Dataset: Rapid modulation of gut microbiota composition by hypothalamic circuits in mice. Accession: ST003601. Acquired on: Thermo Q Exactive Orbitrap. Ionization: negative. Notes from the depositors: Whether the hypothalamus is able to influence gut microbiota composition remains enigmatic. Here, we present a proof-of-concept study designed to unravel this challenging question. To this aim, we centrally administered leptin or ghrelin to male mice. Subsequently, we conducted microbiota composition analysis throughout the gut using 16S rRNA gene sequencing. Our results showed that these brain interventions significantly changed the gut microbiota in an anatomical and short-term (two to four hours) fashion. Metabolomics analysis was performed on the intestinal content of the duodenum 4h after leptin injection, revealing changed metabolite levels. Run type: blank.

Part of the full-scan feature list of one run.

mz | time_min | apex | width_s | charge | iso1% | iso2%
157.9322 | 28.70 | 2.7e4 | 39 | - | - | -
139.8738 | 28.76 | 3.7e4 | 116 | - | - | -
232.9251 | 28.81 | 3.5e4 | 29 | - | - | -
191.1081 | 28.81 | 2.8e4 | 23 | - | - | -
178.8849 | 28.81 | 2.8e4 | 65 | - | - | -
238.8585 | 28.86 | 6.4e4 | 113 | - | - | -
94.0121 | 28.86 | 4.4e4 | 97 | - | - | -
199.8055 | 28.86 | 3.5e4 | 26 | - | - | -
246.8949 | 28.86 | 3.5e4 | 49 | - | - | -
189.8707 | 28.86 | 3.2e4 | 19 | - | - | -
125.9300 | 28.92 | 1.7e5 | 26 | - | - | -
163.9146 | 28.92 | 5.2e4 | 135 | - | - | -
103.0410 | 28.92 | 5.1e4 | 52 | - | - | -
246.9272 | 28.92 | 4.7e4 | 65 | - | - | -
196.8535 | 28.92 | 3.4e4 | 49 | - | - | -
144.9685 | 28.92 | 3.1e4 | 81 | - | - | -
349.8576 | 28.92 | 2.8e4 | 23 | - | - | -
174.8658 | 28.92 | 2.4e4 | 23 | - | - | -
90.9871 | 28.97 | 6.0e4 | 71 | - | - | -
154.9325 | 28.97 | 3.5e4 | 32 | - | - | -
112.9908 | 29.02 | 8.1e4 | 52 | - | - | -
229.9375 | 29.02 | 5.5e4 | 116 | - | - | -
249.8915 | 29.02 | 4.9e4 | 116 | - | - | -
134.9770 | 29.02 | 4.8e4 | 55 | - | - | -
127.0526 | 29.02 | 3.3e4 | 36 | - | - | -
262.8828 | 29.08 | 6.3e4 | 165 | - | - | -
187.8550 | 29.08 | 4.6e4 | 45 | - | - | -
273.8904 | 29.08 | 4.5e4 | 164 | - | - | -
202.9297 | 29.08 | 4.4e4 | 103 | - | - | -
138.9081 | 29.08 | 4.2e4 | 155 | - | - | -
112.0166 | 29.08 | 3.6e4 | 77 | - | - | -
204.9145 | 29.08 | 2.9e4 | 100 | - | - | -
110.9004 | 29.08 | 2.9e4 | 19 | - | - | -
183.0112 | 29.08 | 2.5e4 | 45 | - | - | -
168.8818 | 29.08 | 2.3e4 | 29 | - | - | -
112.9549 | 29.08 | 2.0e4 | 52 | - | - | -
199.8874 | 29.13 | 1.2e5 | 180 | - | - | -
183.0051 | 29.13 | 9.4e4 | 16 | - | - | -
147.9713 | 29.13 | 4.7e4 | 100 | - | - | -
279.9606 | 29.13 | 3.9e4 | 84 | - | - | -
